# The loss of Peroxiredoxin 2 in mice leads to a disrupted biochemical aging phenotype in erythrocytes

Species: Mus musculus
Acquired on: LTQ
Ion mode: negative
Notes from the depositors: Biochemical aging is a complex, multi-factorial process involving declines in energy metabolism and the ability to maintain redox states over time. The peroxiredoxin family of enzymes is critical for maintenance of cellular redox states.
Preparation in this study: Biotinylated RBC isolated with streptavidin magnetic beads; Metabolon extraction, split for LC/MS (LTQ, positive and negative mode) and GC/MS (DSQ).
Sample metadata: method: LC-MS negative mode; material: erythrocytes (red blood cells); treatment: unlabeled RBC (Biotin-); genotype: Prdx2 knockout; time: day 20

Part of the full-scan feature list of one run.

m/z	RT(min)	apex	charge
670.4	5.42	1.7e4	-
279.3	5.43	1.7e6	1
339.2	5.43	2.1e5	1
439.2	5.43	3.1e4	-
401.0	5.43	2.8e4	-
315.3	5.43	1.8e4	-
558.5	5.43	1.7e4	-
808.4	5.44	8.7e4	-
400.6	5.44	2.7e4	-
324.5	5.44	2.3e4	-
859.5	5.44	2.3e4	-
367.3	5.44	1.7e4	1
846.1	5.44	2.9e4	-
830.4	5.45	2.1e5	1
267.3	5.45	1.2e5	1
471.4	5.45	4.0e4	1
760.6	5.45	2.6e4	-
329.3	5.46	2.1e5	1
509.3	5.46	5.8e4	-
289.0	5.46	4.2e4	1
810.4	5.46	2.0e4	-
380.6	5.46	1.9e4	-
320.5	5.46	1.9e4	-
355.3	5.46	2.6e4	-
286.5	5.47	9.4e5	1
489.3	5.47	2.9e5	1
285.5	5.47	2.5e5	-
221.2	5.47	6.2e4	1
284.4	5.47	5.1e4	-
522.2	5.47	5.1e4	1
229.2	5.47	3.1e4	-
381.3	5.47	2.9e4	1
620.8	5.47	1.9e4	-
305.3	5.47	2.2e5	1
809.4	5.47	5.1e4	-
717.5	5.47	3.7e4	-
402.6	5.47	2.7e4	-
542.3	5.47	2.1e4	-
255.3	5.48	1.2e7	1
300.9	5.48	3.2e5	-
534.6	5.48	1.1e5	1
572.2	5.48	3.7e4	1
513.1	5.48	2.8e4	-
379.4	5.48	2.3e4	-
309.3	5.48	2.0e4	-
129.2	5.48	1.9e4	-
776.7	5.48	1.8e4	-
442.4	5.48	1.7e4	-
473.4	5.49	1.5e6	1
534.7	5.49	1.5e5	1
533.8	5.49	3.9e4	-
469.1	5.49	2.2e4	1
347.4	5.49	2.9e4	-
423.1	5.50	2.0e4	-
232.3	5.51	1.1e5	1
759.6	5.51	4.5e4	-
281.3	5.51	4.5e6	1
326.9	5.51	1.5e5	1
562.8	5.51	1.4e5	-
297.3	5.51	5.8e4	-
447.5	5.51	3.7e4	-
175.1	5.51	2.4e4	-
243.3	5.51	2.2e4	-
341.3	5.51	1.8e4	-
396.4	5.51	1.8e4	-
106.3	5.52	4.5e4	-
632.8	5.52	3.1e4	1
326.3	5.52	2.3e4	-
760.6	5.52	3.2e4	-
314.9	5.52	2.0e4	-
459.4	5.52	1.7e4	-
331.3	5.53	5.0e5	1
269.3	5.53	3.9e5	1
351.3	5.53	1.9e5	1
403.4	5.53	8.7e4	-
359.3	5.53	4.7e4	1
884.3	5.53	2.8e4	1
299.3	5.53	2.7e4	-
302.5	5.54	4.9e5	1
301.5	5.54	1.2e5	-
246.2	5.54	5.1e4	-
846.3	5.54	3.1e4	1
560.6	5.54	2.9e4	-
445.4	5.54	1.6e5	1
346.4	5.54	8.3e4	-
198.1	5.54	4.2e4	-
300.4	5.54	2.7e4	-
517.5	5.55	3.9e4	-
307.3	5.56	1.6e5	1
248.2	5.56	1.0e5	1
559.5	5.56	4.6e4	-
648.7	5.56	3.2e4	-
406.5	5.56	2.3e4	-
372.6	5.56	2.3e4	-
525.3	5.56	2.0e4	-
373.3	5.56	1.7e4	-
205.2	5.57	6.0e5	1
500.3	5.57	1.6e5	1
339.3	5.57	3.2e4	1
646.7	5.57	2.9e4	1
